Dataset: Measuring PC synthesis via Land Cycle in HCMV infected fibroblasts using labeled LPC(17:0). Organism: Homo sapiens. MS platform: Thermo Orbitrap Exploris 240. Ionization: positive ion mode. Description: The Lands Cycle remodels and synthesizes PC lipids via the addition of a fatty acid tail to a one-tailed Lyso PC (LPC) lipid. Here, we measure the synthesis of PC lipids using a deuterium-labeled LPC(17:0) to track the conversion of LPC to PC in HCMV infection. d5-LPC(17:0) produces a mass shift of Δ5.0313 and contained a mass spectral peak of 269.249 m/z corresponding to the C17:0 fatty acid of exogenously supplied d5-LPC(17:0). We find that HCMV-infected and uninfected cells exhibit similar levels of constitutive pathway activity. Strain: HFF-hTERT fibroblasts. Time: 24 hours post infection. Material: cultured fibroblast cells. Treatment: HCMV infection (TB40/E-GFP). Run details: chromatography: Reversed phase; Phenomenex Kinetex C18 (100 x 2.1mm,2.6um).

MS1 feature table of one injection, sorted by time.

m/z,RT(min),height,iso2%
662.6444,8.72,1.4e5,-
846.6804,8.72,1.0e5,-
548.5037,8.72,7.9e4,-
702.6367,8.72,6.3e4,-
684.6495,8.73,2.3e5,-
706.6317,8.73,1.2e5,-
706.6130,8.75,2.3e5,-
626.5716,8.75,9.5e4,-
688.5872,8.75,9.4e4,-
689.5880,8.75,7.6e4,-
610.6132,8.75,6.7e4,-
836.6938,8.76,2.1e5,-
814.7110,8.76,1.9e5,-
631.5270,8.76,1.2e5,-
940.7355,8.76,1.1e5,-
660.6285,8.76,6.9e4,-
710.6654,8.76,6.3e4,-
660.6138,8.77,2.0e5,-
654.6393,8.77,1.2e5,-
642.6178,8.77,1.1e5,-
682.6093,8.77,7.6e4,-
809.6244,8.77,5.7e4,-
824.6136,8.79,1.7e5,-
850.6673,8.79,1.7e5,-
922.6584,8.79,1.1e5,-
591.5346,8.79,1.1e5,-
846.5951,8.79,7.5e4,-
802.6314,8.80,4.9e5,11
566.5142,8.80,1.7e5,-
1443.4015,8.80,1.4e5,58
895.6387,8.80,1.1e5,-
1442.4008,8.80,9.5e4,-
721.5946,8.81,2.8e5,-
749.7291,8.81,2.4e5,-
636.6287,8.81,1.7e5,-
716.6394,8.81,1.3e5,-
681.6023,8.81,1.3e5,-
709.7177,8.81,1.3e5,-
834.6366,8.81,9.7e4,-
748.7350,8.81,6.7e4,-
899.6511,8.81,6.6e4,-
874.6520,8.81,6.4e4,-
571.4697,8.81,6.2e4,-
905.6678,8.83,2.6e5,-
892.6778,8.83,2.3e5,-
648.6093,8.83,1.9e5,-
664.6239,8.83,1.6e5,-
850.6286,8.83,1.4e5,-
740.6395,8.83,1.1e5,-
973.6556,8.83,8.4e4,-
426.3658,8.84,6.3e5,-
828.6470,8.84,4.7e5,20
625.5399,8.84,1.8e5,-
872.6102,8.84,9.0e4,-
868.6779,8.85,4.6e5,-
724.6444,8.85,3.2e5,-
669.5769,8.85,2.5e5,-
766.6550,8.85,1.8e5,-
715.5088,8.85,1.7e5,-
698.5928,8.85,8.1e4,-
811.6398,8.85,6.6e4,-
640.5507,8.85,6.4e4,-
660.5925,8.85,6.0e4,-
371.3156,8.85,5.9e4,-
735.7331,8.87,6.1e5,22
696.6058,8.87,6.0e5,-
1319.2354,8.87,3.1e5,-
692.6657,8.87,2.4e5,-
1296.1478,8.87,2.1e5,-
706.6700,8.87,1.9e5,-
747.7335,8.87,1.8e5,-
692.6349,8.87,1.7e5,-
761.7288,8.87,1.5e5,-
851.6708,8.87,1.3e5,-
789.7601,8.87,1.2e5,-
746.6629,8.87,8.9e4,-
798.6810,8.87,8.1e4,-
801.6560,8.87,5.9e4,-
686.5841,8.88,5.7e5,-
612.6074,8.88,5.0e5,-
707.7018,8.88,2.4e5,-
774.7483,8.88,2.3e5,-
673.6294,8.88,2.0e5,-
738.5975,8.88,1.6e5,-
695.6105,8.88,1.6e5,-
714.6168,8.88,1.5e5,-
863.6964,8.88,1.4e5,-
793.7556,8.88,1.4e5,-
733.6981,8.88,1.3e5,-
732.5807,8.88,1.2e5,-
721.7174,8.88,1.2e5,-
264.2685,8.88,1.1e5,-
1060.8869,8.88,8.4e4,-
688.6404,8.88,7.9e4,-
918.6932,8.88,7.3e4,-
1267.1487,8.90,2.7e5,-
742.6715,8.90,1.7e5,-
907.2585,8.90,9.3e4,-
638.6080,8.90,8.9e4,-
722.5268,8.90,7.8e4,-
677.4851,8.90,7.7e4,-
642.3424,8.90,7.5e4,-
816.5742,8.90,6.3e4,-
341.3048,8.91,4.8e5,-
656.6184,8.91,4.8e5,-
684.6494,8.91,4.5e5,-
635.5007,8.91,4.4e5,-
313.2735,8.91,2.7e5,-
1216.0639,8.91,2.4e5,-
687.5138,8.91,1.8e5,-
554.5141,8.91,1.6e5,-
696.6494,8.91,1.5e5,-
826.6681,8.91,1.4e5,-
628.5872,8.91,1.2e5,-
658.5781,8.91,1.1e5,-
730.6127,8.91,1.0e5,-
597.5450,8.91,1.0e5,-
810.6362,8.91,9.6e4,-
780.5513,8.91,9.2e4,-
661.6169,8.91,9.0e4,-
679.4303,8.91,8.8e4,-
835.6023,8.91,6.7e4,-
784.6654,8.92,1.6e5,-
898.6858,8.92,8.8e4,-
702.5430,8.92,7.3e4,-
676.6596,8.94,3.7e5,-
716.6522,8.94,1.4e5,-
423.4197,8.94,1.0e5,-
824.6968,8.94,7.9e4,-
795.7904,8.94,5.9e4,-
850.7480,8.94,5.8e4,-
856.6778,8.94,5.8e4,-
603.5333,8.95,7.8e4,-
606.6182,8.96,4.2e5,-
725.7490,8.96,8.1e4,-
664.5873,8.98,4.4e5,-
669.5426,8.98,3.0e5,-
646.6106,8.98,1.9e5,-
748.6805,8.98,1.7e5,-
665.5690,8.98,1.2e5,-
827.6713,8.98,7.5e4,-
645.5427,8.99,5.7e5,-
674.6440,8.99,3.2e5,-
668.6551,8.99,3.1e5,-
792.6706,8.99,1.9e5,-
696.6257,8.99,1.7e5,-
542.5144,8.99,1.7e5,-
894.6937,8.99,1.5e5,-
690.6370,8.99,1.1e5,-
544.4936,8.99,1.1e5,-
547.4696,8.99,9.8e4,-
339.2893,8.99,9.6e4,-
688.6211,8.99,6.9e4,-
776.7671,8.99,6.6e4,-
666.6394,8.99,6.6e4,-
710.6653,8.99,6.6e4,-
661.5168,8.99,6.5e4,-
740.6760,9.00,5.6e5,14
605.5503,9.00,4.3e5,-
724.6810,9.00,3.3e5,-
656.6337,9.00,3.0e5,-
752.6756,9.00,2.0e5,-
691.5268,9.00,1.6e5,-
668.5823,9.00,1.1e5,-
744.7073,9.00,9.7e4,-
876.7640,9.00,7.5e4,-
848.6961,9.00,7.3e4,-
653.5713,9.00,5.8e4,-
509.4564,9.02,4.3e5,-
616.5874,9.02,1.1e5,-
654.6157,9.02,1.0e5,-
690.6027,9.02,9.8e4,-
733.7541,9.02,9.8e4,-
672.6260,9.03,3.4e5,-
772.2730,9.05,6.2e5,33
658.6108,9.05,5.0e5,-
737.7491,9.05,2.0e5,-
751.7644,9.05,1.6e5,-
829.7150,9.05,1.5e5,-
786.6362,9.05,1.1e5,-
818.7196,9.05,9.0e4,-
752.5581,9.05,6.5e4,-
1519.4206,9.05,6.5e4,-
371.1012,9.05,5.7e4,-
817.7162,9.06,1.0e5,-
607.5660,9.06,9.7e4,-
708.6287,9.06,9.2e4,-
948.7016,9.06,8.4e4,-
647.5592,9.06,7.6e4,-
1517.4211,9.06,7.6e4,-
926.7199,9.06,6.9e4,-
623.5759,9.06,6.6e4,-
840.7273,9.06,6.2e4,-
768.7241,9.06,6.1e4,-
720.6861,9.07,2.6e5,-
760.6782,9.07,1.1e5,-
654.5664,9.09,6.4e4,-
570.5090,9.09,6.2e4,-
644.6338,9.10,4.1e5,-
662.6445,9.10,3.5e5,-
844.6785,9.10,1.7e5,-
812.6521,9.10,1.4e5,-
671.5584,9.10,9.6e4,-
763.7644,9.10,8.5e4,-
876.6830,9.10,7.9e4,-
678.6029,9.10,7.2e4,-
631.5658,9.11,6.2e4,-
666.6030,9.13,1.0e5,-
1310.3797,9.13,7.6e4,-
684.6277,9.14,3.4e5,13
593.5502,9.14,2.0e5,-
633.5427,9.14,1.6e5,-
652.6237,9.14,1.6e5,-
689.5842,9.14,7.0e4,-
649.5917,9.16,3.3e5,-
568.5299,9.16,3.3e5,-
573.4847,9.16,1.2e5,-
690.6755,9.16,1.0e5,-
297.2787,9.16,9.6e4,-
828.6918,9.16,8.6e4,-
631.6136,9.16,6.3e4,-
712.6810,9.17,2.7e5,-
734.6630,9.17,7.7e4,-
802.6678,9.17,6.8e4,-
870.6936,9.20,2.9e5,18
638.6445,9.21,1.8e5,-
874.6264,9.21,1.0e5,-
459.4173,9.21,6.9e4,-
702.6367,9.21,6.1e4,-
437.4353,9.21,6.1e4,-
830.6626,9.22,3.6e5,16
852.6444,9.22,1.8e5,-
682.6705,9.22,1.4e5,-
556.5299,9.24,1.1e5,-
768.6707,9.24,5.9e4,-
694.6508,9.27,1.2e5,-
558.5089,9.27,6.7e4,-
599.5009,9.27,6.5e4,-
1062.9026,9.27,5.9e4,-
795.7709,9.27,5.8e4,-
777.7602,9.28,6.2e5,15
676.6400,9.28,5.4e5,12
737.7490,9.28,4.5e5,-
614.6232,9.28,2.4e5,-
688.5999,9.28,2.2e5,-
594.5454,9.28,1.9e5,-
694.6814,9.28,1.8e5,-
776.7641,9.28,1.6e5,-
697.6265,9.28,1.2e5,-
675.6453,9.28,1.1e5,-
709.7175,9.28,9.7e4,-
740.6133,9.28,9.7e4,-
763.7452,9.28,9.4e4,-
716.6326,9.28,8.5e4,-
1322.2641,9.28,7.5e4,-
723.7330,9.28,6.9e4,-
749.7483,9.28,6.1e4,-
679.4303,9.29,4.2e5,-
780.5504,9.29,2.5e5,-
878.6984,9.29,1.6e5,-
804.7362,9.29,1.4e5,-
853.6863,9.29,9.9e4,-
896.7097,9.29,8.9e4,-
734.7018,9.29,8.0e4,-
920.7090,9.29,7.5e4,-
420.2189,9.29,6.8e4,-
701.4120,9.29,6.1e4,-
844.7336,9.31,6.4e4,-
698.6416,9.32,4.1e5,-
777.7797,9.32,1.8e5,-
691.5267,9.33,2.9e5,-
697.6078,9.33,1.9e5,-
692.6181,9.33,1.1e5,-
743.5405,9.33,1.0e5,-
697.5735,9.33,7.2e4,-
760.5301,9.33,6.0e4,-
852.6830,9.35,1.9e5,-
843.7304,9.35,1.2e5,-
879.7019,9.35,1.0e5,-
399.3380,9.35,6.0e4,-
1300.1227,9.36,2.5e5,30
691.5644,9.36,2.0e5,-
752.6755,9.36,1.9e5,-
794.6861,9.36,6.6e4,-
812.6966,9.36,6.5e4,-
658.5882,9.36,6.0e4,-
666.6393,9.36,5.7e4,-
715.5453,9.37,4.9e5,-
698.6647,9.37,3.2e5,-
770.7024,9.37,2.9e5,-
724.6807,9.37,2.8e5,-
705.5166,9.37,2.7e5,31
669.6135,9.37,2.4e5,-
625.5764,9.37,2.4e5,-
686.6087,9.37,2.3e5,-
704.6907,9.37,2.3e5,-
732.5356,9.37,2.0e5,-
1037.8343,9.37,1.9e5,-
783.5323,9.37,1.8e5,-
656.6182,9.37,1.6e5,-
713.5466,9.37,1.1e5,-
784.7179,9.37,1.1e5,-
744.6835,9.37,1.0e5,-
769.7071,9.37,9.9e4,-
709.5284,9.37,9.3e4,-
620.5610,9.37,8.9e4,-
777.5157,9.37,7.3e4,-
593.4659,9.37,5.7e4,-
451.3611,9.39,6.8e4,-
832.7016,9.39,6.3e4,-
582.5451,9.40,1.4e5,-
928.7587,9.40,8.4e4,-
410.3476,9.40,6.9e4,-
913.7675,9.40,5.8e4,-
634.6494,9.42,5.1e5,-
846.2912,9.42,4.8e5,46
656.6310,9.42,8.3e4,-
897.7127,9.42,7.1e4,-
668.6184,9.42,6.6e4,-
696.6860,9.43,2.5e5,-
674.6416,9.43,2.3e5,-
694.6705,9.43,8.3e4,-
716.6524,9.43,6.8e4,-
736.6598,9.44,6.5e4,-
684.6284,9.46,1.8e5,-
367.3359,9.46,1.5e5,-
689.5840,9.47,1.9e5,-
768.7221,9.47,9.5e4,-
814.6680,9.47,6.9e4,-
660.6653,9.47,6.2e4,-
451.4510,9.48,3.9e5,-
473.4330,9.48,3.0e5,-
468.4776,9.48,1.1e5,-
678.6756,9.48,1.0e5,-
575.5010,9.48,8.5e4,-
646.6495,9.50,2.5e5,-
664.6602,9.50,2.1e5,-
570.5455,9.50,1.9e5,-
549.4643,9.50,1.6e5,-
544.5089,9.50,1.5e5,-
696.6133,9.50,1.4e5,-
628.6026,9.50,1.3e5,-
385.3465,9.50,1.2e5,-
654.6394,9.50,9.7e4,-
297.2786,9.50,8.3e4,-
765.7799,9.50,6.0e4,-
273.2576,9.50,5.9e4,-
572.5247,9.51,1.5e5,-
686.6425,9.51,1.1e5,-
841.7453,9.54,1.3e5,-
841.2450,9.54,5.9e4,-
509.4564,9.57,2.8e5,-
780.7069,9.57,1.1e5,-
719.5581,9.57,8.7e4,-
682.5974,9.57,8.2e4,-
766.6914,9.57,7.4e4,-
725.6393,9.57,6.0e4,-
768.7069,9.58,3.6e5,14
537.4878,9.58,1.5e5,-
477.4665,9.58,8.4e4,-
740.7123,9.59,2.6e5,-
872.7093,9.59,1.2e5,-
598.5404,9.59,9.8e4,-
856.7233,9.59,8.9e4,-
494.4931,9.59,8.8e4,-
682.6340,9.59,8.7e4,-
718.7066,9.59,7.3e4,-
696.6861,9.59,7.2e4,-
854.6992,9.59,6.3e4,-
499.4486,9.59,6.2e4,-
762.6938,9.61,1.0e5,-
596.5612,9.62,2.1e5,-
680.6549,9.62,7.5e4,-
904.7589,9.63,6.0e4,-
710.7018,9.65,1.3e5,-
666.6758,9.65,1.2e5,-
699.5957,9.65,1.1e5,-
520.5089,9.70,6.5e4,-
930.7744,9.70,6.0e4,-
898.7248,9.72,8.4e4,-
880.7145,9.72,6.5e4,-
660.6652,9.73,3.1e5,-
678.6755,9.73,2.8e5,-
700.6574,9.73,1.5e5,-
779.7956,9.73,6.7e4,-
465.4666,9.74,2.1e5,-
487.4485,9.74,1.6e5,-
482.4932,9.74,1.0e5,-
622.5767,9.74,8.2e4,-
920.3099,9.76,2.1e5,-
921.3104,9.76,2.0e5,37
586.5404,9.77,6.9e4,-
878.2541,9.77,6.0e4,-
367.3358,9.80,7.6e4,-
772.7146,9.80,6.5e4,-
768.7069,9.81,5.5e5,18
509.4563,9.81,4.8e5,-
740.6758,9.81,4.2e5,15
719.5581,9.81,1.7e5,-
732.7222,9.81,1.6e5,-
